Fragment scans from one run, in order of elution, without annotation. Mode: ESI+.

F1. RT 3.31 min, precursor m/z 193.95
# major (above 30% of base peak)
55.13 / 57.54 / 83.76 / 90.98 / 107.99 / 116.83 / 117.55 / 133.88 / 134.84 / 138.85 / 154.83 / 176.77
# moderate (10-30%)
58.87 / 88.19 / 107.88 / 168.78 / 172.82 / 175.94

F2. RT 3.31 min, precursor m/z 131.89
# major (above 30% of base peak)
106.88 / 112.10 / 115.87 / 116.85 / 131.99

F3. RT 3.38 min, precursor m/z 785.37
# major (above 30% of base peak)
611.17 / 670.37 / 695.09 / 774.88 / 780.63 / 781.62 / 782.61 / 785.08 / 785.13 / 785.37 / 785.61
# moderate (10-30%)
532.43 / 544.31 / 705.33 / 720.10 / 740.15 / 781.18 / 782.42

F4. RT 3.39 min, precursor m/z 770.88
# major (above 30% of base peak)
567.76 / 765.89 / 766.15 / 766.40 / 766.65 / 767.14 / 767.37 / 767.64
# moderate (10-30%)
75.32 / 135.96 / 637.85 / 662.08 / 681.42 / 759.33 / 761.16 / 765.38 / 765.71 / 766.20

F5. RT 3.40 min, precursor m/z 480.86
# major (above 30% of base peak)
480.86
# moderate (10-30%)
140.99 / 183.91 / 224.89 / 275.59 / 289.61 / 336.53 / 366.56 / 366.62 / 400.56 / 450.43 / 460.06 / 480.97
# minor (below 10%)
200.92 / 202.94 / 318.03 / 375.48 / 478.84

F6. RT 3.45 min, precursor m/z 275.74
# major (above 30% of base peak)
57.65 / 148.78 / 170.83 / 174.84 / 178.79 / 180.79 / 191.78 / 198.76 / 199.76 / 216.72 / 216.76 / 217.76 / 234.75 / 252.75
# moderate (10-30%)
116.84 / 130.89 / 212.74 / 228.73

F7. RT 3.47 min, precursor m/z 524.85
# major (above 30% of base peak)
524.85
# moderate (10-30%)
186.95 / 199.02 / 342.79 / 344.88 / 351.64 / 358.57 / 386.53 / 403.44 / 450.62
# minor (below 10%)
271.90 / 309.91 / 329.62 / 348.05 / 388.58 / 412.93 / 433.11 / 462.41

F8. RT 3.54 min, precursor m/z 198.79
# major (above 30% of base peak)
120.85 / 122.85 / 138.83 / 140.84 / 156.83
# moderate (10-30%)
46.52 / 65.43 / 71.44 / 83.80 / 116.83 / 127.78 / 128.28 / 139.84 / 145.38 / 158.83 / 168.94 / 174.83 / 176.84

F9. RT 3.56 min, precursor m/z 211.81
# major (above 30% of base peak)
97.88 / 106.87 / 115.87 / 120.85 / 122.87 / 124.87 / 132.85 / 133.02 / 133.87 / 134.37 / 134.83 / 138.02 / 142.86 / 152.83 / 158.84 / 172.83 / 186.81 / 195.82

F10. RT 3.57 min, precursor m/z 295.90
# major (above 30% of base peak)
84.46 / 97.90 / 114.94 / 158.77 / 160.96 / 204.96 / 214.73 / 214.88 / 218.41 / 220.75 / 228.73 / 254.86 / 255.22 / 260.67 / 265.71 / 269.70 / 293.40 / 296.01

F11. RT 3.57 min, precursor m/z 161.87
# major (above 30% of base peak)
98.37 / 101.86 / 104.29 / 106.87 / 106.94 / 116.82 / 116.83 / 124.87 / 128.86 / 132.97 / 133.87 / 138.83
# moderate (10-30%)
102.02 / 107.76 / 134.16 / 136.85

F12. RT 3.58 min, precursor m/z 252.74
# major (above 30% of base peak)
83.22 / 107.00 / 135.02 / 176.97 / 198.76 / 203.22 / 209.52 / 216.76 / 234.75 / 236.75 / 248.72
# moderate (10-30%)
115.46 / 122.97 / 171.32 / 183.76 / 186.75 / 200.75 / 232.69

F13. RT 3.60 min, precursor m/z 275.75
# major (above 30% of base peak)
108.11 / 138.92 / 152.82 / 170.82 / 173.82 / 176.35 / 183.90 / 192.52 / 198.76 / 199.74 / 200.77 / 208.75 / 216.76 / 219.73 / 234.75 / 235.75 / 244.92 / 258.17

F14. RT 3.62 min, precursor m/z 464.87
# major (above 30% of base peak)
267.19 / 464.87
# moderate (10-30%)
111.95 / 154.90 / 167.19 / 206.88 / 247.35 / 278.89 / 297.70 / 358.95 / 370.57 / 372.57 / 390.05 / 397.03 / 410.51 / 437.93 / 451.82 / 462.86

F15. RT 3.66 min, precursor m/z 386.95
# major (above 30% of base peak)
204.96
# moderate (10-30%)
177.97 / 205.96
# minor (below 10%)
51.78 / 96.35 / 98.09 / 99.13 / 142.10 / 153.85 / 158.01 / 176.86 / 222.75 / 264.65 / 299.64 / 318.86 / 324.92 / 353.09 / 360.08

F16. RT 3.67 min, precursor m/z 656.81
# major (above 30% of base peak)
656.81
# moderate (10-30%)
282.35 / 390.01 / 399.07 / 527.34 / 609.78 / 654.81
# minor (below 10%)
119.98 / 274.96 / 387.88 / 420.83 / 473.51 / 493.48 / 510.56 / 518.40 / 543.29 / 566.61 / 593.95

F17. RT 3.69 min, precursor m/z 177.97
# major (above 30% of base peak)
58.28 / 70.27 / 110.88 / 116.83 / 119.92 / 126.80 / 133.87 / 134.83 / 156.85
# moderate (10-30%)
139.87 / 177.66

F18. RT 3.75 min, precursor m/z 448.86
# major (above 30% of base peak)
139.02 / 142.96 / 239.89 / 257.88 / 263.50 / 266.88 / 275.88 / 284.87 / 313.90 / 319.09 / 372.51 / 388.93 / 390.90 / 424.57
# moderate (10-30%)
111.88 / 306.62 / 335.91 / 341.59

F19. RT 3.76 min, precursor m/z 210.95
# major (above 30% of base peak)
83.03 / 110.88 / 110.99 / 115.87 / 124.87 / 124.89 / 133.87 / 134.83 / 138.89 / 140.84 / 142.86 / 148.98 / 156.94 / 158.84 / 161.82 / 163.33 / 172.82 / 185.81

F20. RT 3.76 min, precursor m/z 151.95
# major (above 30% of base peak)
47.87 / 60.63 / 70.64 / 92.83 / 94.38 / 97.91 / 103.92 / 110.91 / 115.46 / 116.83 / 116.87 / 127.91 / 134.83 / 149.88 / 150.00
# minor (below 10%)
149.51

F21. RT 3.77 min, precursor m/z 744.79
# major (above 30% of base peak)
204.96 / 503.81 / 526.33 / 553.34 / 588.28 / 611.31 / 643.18 / 744.79
# moderate (10-30%)
194.32 / 205.03 / 205.28 / 368.90 / 386.45 / 522.48 / 540.84 / 599.75 / 600.27 / 742.76

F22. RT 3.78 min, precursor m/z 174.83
# major (above 30% of base peak)
66.71 / 98.92 / 106.31 / 106.86 / 116.83 / 124.87 / 129.90 / 133.87 / 136.83 / 137.85 / 138.83 / 139.83 / 150.83 / 153.83 / 156.83 / 158.84 / 162.75 / 174.83

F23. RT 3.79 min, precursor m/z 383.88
# major (above 30% of base peak)
204.96
# moderate (10-30%)
177.98 / 183.00 / 201.12 / 329.61 / 338.90 / 383.88
# minor (below 10%)
59.67 / 66.41 / 101.98 / 105.64 / 123.97 / 145.97 / 170.61 / 196.40 / 315.22 / 318.64 / 332.67

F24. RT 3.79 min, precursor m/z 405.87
# major (above 30% of base peak)
405.87
# moderate (10-30%)
100.19 / 132.97 / 140.90 / 173.03 / 215.82 / 224.91 / 249.43 / 266.89 / 312.60 / 312.74 / 329.60 / 366.58 / 374.58 / 383.57 / 402.87 / 403.01 / 406.23

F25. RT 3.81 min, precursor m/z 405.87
# major (above 30% of base peak)
405.88
# moderate (10-30%)
166.46 / 286.48 / 338.91 / 346.60 / 402.87 / 403.91
# minor (below 10%)
143.96 / 154.93 / 198.94 / 327.65 / 334.82 / 337.59 / 349.23 / 365.77 / 369.39 / 396.47 / 403.37

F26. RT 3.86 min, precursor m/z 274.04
# major (above 30% of base peak)
104.98 / 106.00 / 128.84 / 134.83 / 146.96 / 147.89 / 150.85 / 152.82 / 154.92 / 180.91 / 181.83 / 198.76 / 199.77 / 216.76 / 217.76 / 234.75 / 240.22 / 269.69

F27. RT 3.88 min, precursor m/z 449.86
# major (above 30% of base peak)
449.87
# moderate (10-30%)
120.01 / 134.89 / 143.82 / 151.94 / 176.97 / 187.94 / 293.10 / 295.42 / 308.86 / 339.11 / 364.95 / 369.07 / 377.64 / 380.21 / 405.51 / 429.34 / 437.19

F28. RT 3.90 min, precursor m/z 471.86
# major (above 30% of base peak)
471.86
# moderate (10-30%)
116.93 / 117.19 / 143.96 / 144.45 / 187.95 / 300.89 / 320.61 / 324.09 / 325.67 / 372.93 / 379.51 / 388.51 / 407.86 / 442.28 / 460.90 / 469.35 / 469.87

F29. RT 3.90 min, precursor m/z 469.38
# major (above 30% of base peak)
116.99 / 140.94 / 143.95 / 165.95 / 176.96 / 177.97 / 188.92 / 198.96 / 209.93 / 268.92 / 314.62 / 330.90 / 331.74 / 337.00 / 369.87 / 378.81 / 410.06 / 469.35

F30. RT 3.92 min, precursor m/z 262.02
# major (above 30% of base peak)
102.01 / 107.55 / 124.87 / 146.80 / 152.82 / 177.83 / 182.76 / 182.83 / 194.74 / 198.77 / 200.75 / 203.27 / 216.76 / 224.90 / 233.96 / 234.75 / 236.75 / 244.01

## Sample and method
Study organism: Bryozoans and Tunicates
Instrument: maXis
Study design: Benthic interaction samples (mostly bryozoans and tunicates) were collected from ARMS plates in Moorea.
Preparation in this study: Extracted with ethyl acetate and methanol; UPLC-MS/MS on a Bruker maXis qTOF.
Sample: extract: ethyl acetate and methanol; method: UPLC-MS/MS qTOF maXis; setting: ARMS plates, Moorea, Pacific Ocean
Project: Moorea Interactions 2014 UPLC-MS/MS qTOF Maxis
